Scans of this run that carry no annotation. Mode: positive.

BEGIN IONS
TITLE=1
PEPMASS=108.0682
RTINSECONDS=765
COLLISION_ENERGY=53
52.0335 48
62.9998 100
92.0012 60
END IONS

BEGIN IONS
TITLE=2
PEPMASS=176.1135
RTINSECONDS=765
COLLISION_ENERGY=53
73.0923 5
85.0742 8
98.0779 7
111.0811 44
129.1048 100
140.0634 7
170.8717 6
END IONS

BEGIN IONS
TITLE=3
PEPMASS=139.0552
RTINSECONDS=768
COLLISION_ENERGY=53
74.0866 8
77.0275 48
92.0465 23
92.1103 100
END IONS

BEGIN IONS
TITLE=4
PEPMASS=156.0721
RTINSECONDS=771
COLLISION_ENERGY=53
58.0654 36
60.0569 100
63.0176 86
109.0634 43
114.9501 12
138.0488 34
152.0225 15
END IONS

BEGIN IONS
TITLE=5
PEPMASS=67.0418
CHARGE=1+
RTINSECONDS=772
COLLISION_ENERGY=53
63.7812 100
END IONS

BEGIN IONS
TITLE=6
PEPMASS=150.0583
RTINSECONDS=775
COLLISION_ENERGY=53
56.0500 100
60.0171 28
61.0111 95
104.0534 38
END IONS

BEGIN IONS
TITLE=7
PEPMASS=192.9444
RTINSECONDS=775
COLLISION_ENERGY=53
100.6521 78
140.9623 78
152.0654 100
174.3154 89
178.1383 84
END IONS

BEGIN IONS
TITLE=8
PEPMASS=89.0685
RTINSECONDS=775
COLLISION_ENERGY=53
54.5330 47
62.8447 46
65.5515 56
69.6931 58
72.0445 100
78.8265 57
82.5538 49
83.2498 47
END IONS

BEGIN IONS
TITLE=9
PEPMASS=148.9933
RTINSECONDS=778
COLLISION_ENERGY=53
81.9821 48
107.9668 100
END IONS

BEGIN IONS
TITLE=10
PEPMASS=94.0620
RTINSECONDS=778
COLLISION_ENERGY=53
52.0186 100
53.2720 30
67.0418 30
72.5488 32
92.0044 95
END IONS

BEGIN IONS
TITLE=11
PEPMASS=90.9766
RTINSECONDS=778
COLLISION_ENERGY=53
50.0156 6
71.0686 8
73.0842 100
END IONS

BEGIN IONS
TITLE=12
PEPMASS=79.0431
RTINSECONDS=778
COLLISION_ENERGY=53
52.0187 100
53.0024 5
79.0418 9
END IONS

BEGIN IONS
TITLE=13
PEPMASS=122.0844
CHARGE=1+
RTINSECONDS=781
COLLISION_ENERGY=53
57.9010 7
59.0679 30
77.0913 100
92.0026 8
END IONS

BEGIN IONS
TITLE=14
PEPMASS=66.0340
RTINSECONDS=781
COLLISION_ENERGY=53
53.9976 3
57.1257 3
66.0340 100
END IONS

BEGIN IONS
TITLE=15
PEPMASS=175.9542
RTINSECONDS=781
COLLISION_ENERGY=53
52.0765 5
73.9534 5
92.0034 9
98.0779 10
101.0696 10
111.0813 39
129.1047 100
155.8098 6
END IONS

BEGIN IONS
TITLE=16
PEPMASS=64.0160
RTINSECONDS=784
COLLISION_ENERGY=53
50.3629 49
54.4332 53
59.7953 78
64.0184 100
END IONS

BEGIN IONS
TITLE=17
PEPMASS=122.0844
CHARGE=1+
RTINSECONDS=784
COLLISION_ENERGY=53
75.0757 100
80.9478 5
95.0495 2
105.0701 16
122.0846 23
END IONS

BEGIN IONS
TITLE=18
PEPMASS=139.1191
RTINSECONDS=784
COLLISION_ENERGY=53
51.0739 6
51.9313 5
55.9298 5
66.0947 7
74.0869 11
77.0277 29
82.0517 6
92.0467 26
92.1104 100
118.9882 7
END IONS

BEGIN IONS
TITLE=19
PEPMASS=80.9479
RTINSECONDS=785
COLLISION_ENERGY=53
53.9979 40
54.0342 100
END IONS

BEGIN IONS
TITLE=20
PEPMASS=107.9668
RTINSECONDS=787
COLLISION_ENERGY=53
50.0655 33
62.9999 100
END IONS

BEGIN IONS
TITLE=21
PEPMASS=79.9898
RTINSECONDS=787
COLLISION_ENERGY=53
54.5631 96
57.2009 81
58.0237 90
58.2486 100
66.0817 92
END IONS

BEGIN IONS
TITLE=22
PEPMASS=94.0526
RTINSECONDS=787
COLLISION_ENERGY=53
65.8364 98
68.3424 100
73.3174 89
73.9871 94
74.9098 91
END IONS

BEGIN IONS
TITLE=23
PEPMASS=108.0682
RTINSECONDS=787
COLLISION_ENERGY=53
51.7618 42
60.1244 40
62.4597 48
62.9997 100
70.0960 44
END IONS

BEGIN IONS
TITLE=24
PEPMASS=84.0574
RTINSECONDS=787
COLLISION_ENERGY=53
51.3746 92
53.5806 84
56.0497 100
59.4526 75
64.4678 91
END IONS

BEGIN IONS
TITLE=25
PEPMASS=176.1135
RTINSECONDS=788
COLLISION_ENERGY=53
82.0181 9
92.0004 12
92.0053 14
101.0694 9
111.0812 32
129.1048 100
END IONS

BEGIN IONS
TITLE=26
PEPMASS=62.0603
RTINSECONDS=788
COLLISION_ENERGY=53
54.2449 20
54.3935 27
55.2562 21
62.0603 100
END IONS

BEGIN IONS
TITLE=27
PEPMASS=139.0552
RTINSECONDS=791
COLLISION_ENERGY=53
52.0185 3
74.0866 12
77.0275 6
92.0465 6
92.1103 100
121.0396 5
END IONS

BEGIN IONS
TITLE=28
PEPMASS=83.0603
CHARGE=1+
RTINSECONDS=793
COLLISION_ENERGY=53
56.0500 100
END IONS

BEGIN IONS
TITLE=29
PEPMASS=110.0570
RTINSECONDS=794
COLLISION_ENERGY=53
59.0789 10
63.0484 100
69.0448 25
110.0539 17
110.0603 54
END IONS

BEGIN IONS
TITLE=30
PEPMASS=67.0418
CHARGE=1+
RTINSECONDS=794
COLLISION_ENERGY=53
51.5786 72
55.3954 100
58.2556 85
59.3723 85
64.1196 95
END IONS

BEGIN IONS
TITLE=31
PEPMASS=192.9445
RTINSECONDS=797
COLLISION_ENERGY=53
51.7195 85
51.9860 82
59.7440 82
76.8024 87
94.7433 90
97.1593 91
99.1892 86
136.5449 100
147.0897 89
174.2845 87
END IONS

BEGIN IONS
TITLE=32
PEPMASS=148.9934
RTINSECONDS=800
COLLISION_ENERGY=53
51.2966 87
67.1947 82
67.5477 100
72.2642 86
78.2487 87
109.1935 96
109.2790 92
END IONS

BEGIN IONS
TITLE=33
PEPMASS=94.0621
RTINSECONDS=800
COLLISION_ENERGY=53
52.0187 100
53.0262 100
74.9835 72
END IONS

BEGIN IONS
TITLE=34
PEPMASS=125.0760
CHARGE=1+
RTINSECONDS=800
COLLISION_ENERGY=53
60.0440 12
60.0570 95
70.0115 12
78.0672 100
83.9846 10
107.0657 35
END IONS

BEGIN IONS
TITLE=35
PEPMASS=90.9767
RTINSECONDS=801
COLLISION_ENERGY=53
50.0156 12
58.0549 4
71.0688 7
73.0842 100
END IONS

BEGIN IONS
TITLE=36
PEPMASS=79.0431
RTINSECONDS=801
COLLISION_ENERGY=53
52.0186 100
66.0339 6
79.0419 8
END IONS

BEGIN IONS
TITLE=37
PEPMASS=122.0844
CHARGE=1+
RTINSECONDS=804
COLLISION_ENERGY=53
59.0680 27
77.0913 100
92.0014 12
112.9391 10
END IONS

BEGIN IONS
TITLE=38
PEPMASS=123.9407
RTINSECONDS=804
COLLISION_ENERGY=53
59.0679 30
61.0648 8
77.0913 100
83.8853 9
92.0046 12
END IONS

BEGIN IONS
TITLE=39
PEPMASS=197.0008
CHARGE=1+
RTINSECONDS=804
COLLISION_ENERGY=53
60.0569 100
63.0176 62
69.8955 15
72.9374 22
109.0635 67
138.0488 50
149.0833 17
150.9692 18
173.9857 15
END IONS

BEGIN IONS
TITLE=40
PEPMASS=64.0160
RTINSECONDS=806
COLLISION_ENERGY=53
50.9050 39
57.4955 43
60.5967 46
64.0185 100
END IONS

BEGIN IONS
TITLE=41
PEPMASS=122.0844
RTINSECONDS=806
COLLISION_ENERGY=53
75.0757 100
79.0543 4
80.9479 3
95.0492 2
95.0760 2
105.0701 15
105.0765 3
122.0845 21
END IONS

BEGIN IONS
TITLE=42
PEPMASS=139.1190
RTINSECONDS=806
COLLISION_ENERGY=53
74.0868 11
77.0273 19
92.0467 15
92.1104 100
121.0397 11
END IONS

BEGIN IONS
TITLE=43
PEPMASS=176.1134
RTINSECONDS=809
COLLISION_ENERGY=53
60.0511 6
111.0818 35
129.1048 100
156.9417 9
END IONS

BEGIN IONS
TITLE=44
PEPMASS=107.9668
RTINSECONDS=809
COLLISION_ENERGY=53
62.9998 100
66.9473 41
85.0772 44
92.0038 78
END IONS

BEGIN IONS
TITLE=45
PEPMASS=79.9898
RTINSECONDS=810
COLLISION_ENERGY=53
57.0639 94
57.5978 90
64.6847 93
65.8487 96
68.1045 100
69.1073 94
70.2329 87
END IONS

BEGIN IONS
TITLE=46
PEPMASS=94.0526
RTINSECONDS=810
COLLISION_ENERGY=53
52.0186 100
53.0264 62
94.0527 86
END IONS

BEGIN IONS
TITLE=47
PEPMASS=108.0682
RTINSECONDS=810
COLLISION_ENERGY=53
63.0001 100
88.0438 39
92.0005 44
END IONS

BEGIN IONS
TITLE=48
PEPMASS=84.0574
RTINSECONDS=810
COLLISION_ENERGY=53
52.0715 52
56.0498 100
END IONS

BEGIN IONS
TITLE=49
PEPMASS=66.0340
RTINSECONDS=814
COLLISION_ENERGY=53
55.6034 3
66.0341 100
END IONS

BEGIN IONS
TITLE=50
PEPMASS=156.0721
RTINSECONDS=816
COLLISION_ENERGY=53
58.0654 36
60.0569 93
63.0176 100
109.0634 49
115.0704 34
128.0125 14
128.0264 14
138.0486 38
151.9169 16
END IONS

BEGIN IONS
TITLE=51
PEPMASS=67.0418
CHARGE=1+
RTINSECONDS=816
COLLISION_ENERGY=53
51.9627 90
56.1319 86
60.2076 100
END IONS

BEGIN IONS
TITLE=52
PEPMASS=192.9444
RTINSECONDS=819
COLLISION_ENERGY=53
53.9445 74
64.0445 67
66.9373 58
120.9098 67
130.0870 66
152.0648 100
END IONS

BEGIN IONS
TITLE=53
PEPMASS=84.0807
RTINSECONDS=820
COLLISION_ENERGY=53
56.0497 25
84.0808 100
END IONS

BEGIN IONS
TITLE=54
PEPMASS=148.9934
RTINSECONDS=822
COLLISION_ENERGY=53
57.2747 40
59.8986 35
66.1318 41
107.9666 100
110.7278 45
129.2245 40
END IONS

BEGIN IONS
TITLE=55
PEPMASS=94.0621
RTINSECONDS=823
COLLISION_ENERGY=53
51.1986 81
51.3618 84
52.5203 69
71.3624 80
90.3642 99
94.0652 100
END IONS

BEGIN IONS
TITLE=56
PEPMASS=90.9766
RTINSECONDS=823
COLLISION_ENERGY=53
50.0156 6
50.0787 5
70.0644 8
71.0686 12
73.0842 100
END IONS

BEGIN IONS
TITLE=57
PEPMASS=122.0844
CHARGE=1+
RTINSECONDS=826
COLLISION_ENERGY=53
59.0681 35
61.0650 9
67.9610 9
72.9266 9
77.0913 100
92.0014 15
106.0196 10
END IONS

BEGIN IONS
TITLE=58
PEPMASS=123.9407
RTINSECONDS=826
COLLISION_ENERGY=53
59.0680 29
66.0520 9
77.0913 100
END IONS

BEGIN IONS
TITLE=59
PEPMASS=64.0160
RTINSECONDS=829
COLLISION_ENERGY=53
64.0186 100
END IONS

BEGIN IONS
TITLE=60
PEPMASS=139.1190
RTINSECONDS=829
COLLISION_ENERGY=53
74.0868 12
77.0272 15
92.0041 22
92.1102 100
END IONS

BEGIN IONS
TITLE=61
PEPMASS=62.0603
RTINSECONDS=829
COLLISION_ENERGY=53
60.2282 19
62.0603 100
END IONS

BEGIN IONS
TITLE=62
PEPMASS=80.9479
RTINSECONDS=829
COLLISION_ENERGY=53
53.9979 33
54.0343 100
END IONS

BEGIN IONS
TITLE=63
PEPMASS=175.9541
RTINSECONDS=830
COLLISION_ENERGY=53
92.0017 20
111.0812 51
129.1049 100
169.8745 13
END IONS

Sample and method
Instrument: Thermo Q Exactive Orbitrap
Run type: blank
Title: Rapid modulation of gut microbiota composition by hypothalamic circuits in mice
